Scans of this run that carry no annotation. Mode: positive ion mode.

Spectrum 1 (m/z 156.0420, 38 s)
156.042	1.00
131.974	0.37
130.063	0.11
115.964	0.24
114.966	0.12
113.964	0.93
90.948	0.30
74.938	0.04
74.097	0.16
73.938	0.04
72.937	0.71
56.965	0.04

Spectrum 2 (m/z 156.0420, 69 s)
156.042	1.00
140.952	0.04
132.959	0.04
131.974	0.23
130.063	0.14
115.964	0.13
114.965	0.04
113.964	0.67
108.958	0.03
90.948	0.22
74.097	0.20
73.938	0.04
72.937	0.55

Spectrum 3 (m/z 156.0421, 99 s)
156.042	1.00
132.976	0.03
131.974	0.26
130.063	0.14
115.964	0.11
114.965	0.04
113.964	0.58
90.948	0.23
74.938	0.02
74.097	0.13
73.938	0.03
72.937	0.44
56.965	0.03

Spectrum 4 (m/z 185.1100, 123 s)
163.114	0.07
162.007	0.11
125.986	0.05
120.964	0.04
102.970	0.10
93.037	0.06
84.960	1.00
61.011	0.04

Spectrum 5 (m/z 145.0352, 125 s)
122.019	1.00
121.966	0.15
97.008	0.08
84.960	0.15

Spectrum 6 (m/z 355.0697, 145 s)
355.070	0.39
331.303	0.07
313.289	0.07
286.011	0.10
285.009	0.57
268.979	0.10
196.207	0.06
156.175	0.06
131.089	0.25
117.073	0.13
95.016	0.29
93.037	0.12
91.057	1.00
90.077	0.06
86.976	0.05
79.021	0.13
77.006	0.06
73.047	0.52

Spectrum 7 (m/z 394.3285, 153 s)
394.329	1.00
369.662	0.05
305.350	0.06
297.018	0.21
240.955	0.10
234.024	0.05
214.940	0.11
205.084	0.05
196.930	0.07
192.958	0.05
68.951	0.04

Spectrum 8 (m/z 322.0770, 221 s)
300.061	0.13
299.061	1.00
283.031	0.12
281.050	0.12

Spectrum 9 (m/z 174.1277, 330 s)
174.128	1.00
132.081	0.13

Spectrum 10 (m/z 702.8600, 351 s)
362.926	0.15
226.952	1.00
158.964	0.64
90.977	0.49

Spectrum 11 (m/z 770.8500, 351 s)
362.925	0.16
226.952	1.00
158.964	0.60
90.977	0.50

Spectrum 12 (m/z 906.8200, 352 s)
852.989	0.06
635.497	0.05
609.460	0.06
520.199	0.05
510.980	0.06
430.912	0.11
362.925	0.19
300.108	0.06
226.951	1.00
158.964	0.50
139.107	0.05
90.977	0.36

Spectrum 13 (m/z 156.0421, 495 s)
156.042	0.86
131.974	0.34
130.063	0.11
115.964	0.14
114.966	0.12
113.964	1.00
90.948	0.26
74.097	0.15
72.937	0.73
56.965	0.10

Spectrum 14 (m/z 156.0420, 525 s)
156.042	1.00
131.974	0.34
130.063	0.14
115.964	0.18
114.965	0.05
113.964	0.91
90.948	0.25
74.097	0.17
72.937	0.67
56.965	0.04

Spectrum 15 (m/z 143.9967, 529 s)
122.019	0.41
120.980	0.04
120.023	0.39
102.970	0.15
97.007	0.14
84.960	1.00

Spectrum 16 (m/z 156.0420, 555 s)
156.042	1.00
131.974	0.43
130.063	0.11
115.964	0.20
114.967	0.17
113.964	0.99
97.991	0.04
90.948	0.28
74.097	0.26
73.938	0.09
72.937	0.77
56.965	0.12

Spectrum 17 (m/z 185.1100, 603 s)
163.116	0.08
162.008	0.10
147.082	0.05
143.997	0.09
128.826	0.05
102.970	0.11
84.960	1.00
79.022	0.05

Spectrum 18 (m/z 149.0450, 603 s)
149.045	0.82
130.029	0.91
121.029	1.00
90.904	0.71

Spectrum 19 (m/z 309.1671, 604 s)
309.166	1.00
263.081	0.09
245.070	0.27
227.058	0.06
193.771	0.07
181.828	0.06
53.910	0.04

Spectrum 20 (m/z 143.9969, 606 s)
122.019	1.00
121.966	0.14
120.981	0.04
120.024	0.48
102.970	0.09
97.008	0.19
84.960	0.59
79.018	0.14
78.997	0.04
60.958	0.09

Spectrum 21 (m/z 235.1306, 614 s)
235.131	1.00
213.789	0.07
213.012	0.08
103.057	0.06
63.068	0.06
58.990	0.05

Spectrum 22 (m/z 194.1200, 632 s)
194.117	0.41
152.994	0.05
148.977	0.57
139.112	0.13
135.044	0.31
130.977	0.07
130.966	0.31
129.979	0.45
113.964	0.06
112.967	0.25
111.984	0.15
111.968	1.00
88.952	0.06
72.938	0.06
71.940	0.07
71.930	0.07
70.958	0.08
70.942	0.19
58.066	0.08
57.070	0.05

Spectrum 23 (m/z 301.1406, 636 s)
301.141	1.00
282.275	0.09
254.889	0.15
236.879	0.28
235.872	0.08
97.107	0.06
85.869	0.07
85.068	0.08

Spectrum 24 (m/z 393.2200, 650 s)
382.074	0.08
347.187	0.53
329.177	1.00
327.160	0.14
311.167	0.12
309.151	0.40
307.135	0.14
241.970	0.07

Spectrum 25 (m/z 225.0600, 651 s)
225.062	1.00
108.104	0.23
60.931	0.18

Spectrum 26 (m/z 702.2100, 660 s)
429.091	0.20
373.079	0.05
371.100	0.29
359.029	0.64
356.068	0.04
355.070	1.00
299.061	0.63
297.082	0.06
285.009	0.63
281.053	0.11
227.022	0.10
225.043	0.38
223.064	0.50
167.056	0.28
149.045	0.12
91.057	0.95
73.047	0.51

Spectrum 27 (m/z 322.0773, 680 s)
300.062	0.06
299.061	1.00
283.028	0.18
281.051	0.12

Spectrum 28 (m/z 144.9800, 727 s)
144.982	0.04
121.966	1.00
103.956	0.10
62.929	0.19

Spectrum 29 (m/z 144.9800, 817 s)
121.966	1.00
103.956	0.11
62.929	0.20

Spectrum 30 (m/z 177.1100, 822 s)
136.087	0.53
89.060	1.00
52.073	0.09

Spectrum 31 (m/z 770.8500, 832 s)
362.927	0.17
226.951	1.00
158.964	0.59
90.977	0.46

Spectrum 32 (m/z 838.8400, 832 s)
822.145	0.09
673.511	0.08
615.917	0.09
380.704	0.08
362.927	0.12
226.951	1.00
202.805	0.07
187.943	0.07
180.930	0.07
158.964	0.44
118.022	0.07
90.977	0.40
75.974	0.06
51.923	0.05

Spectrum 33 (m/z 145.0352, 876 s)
122.019	1.00
121.966	0.15
97.008	0.08
84.960	0.18

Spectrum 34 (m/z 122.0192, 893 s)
122.019	1.00
116.966	0.03
104.009	0.03
99.003	0.04
97.008	0.28
84.960	0.13
78.997	0.05
60.987	0.03

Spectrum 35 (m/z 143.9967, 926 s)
122.019	0.55
120.981	0.04
120.024	0.41
102.970	0.16
97.008	0.15
84.960	1.00
78.997	0.05

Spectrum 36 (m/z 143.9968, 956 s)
122.019	0.49
120.981	0.07
120.024	0.44
102.970	0.15
97.008	0.15
84.960	1.00

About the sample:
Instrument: Q Exactive
Run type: blank
Method: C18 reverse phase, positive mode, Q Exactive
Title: ONR Primary - Stool
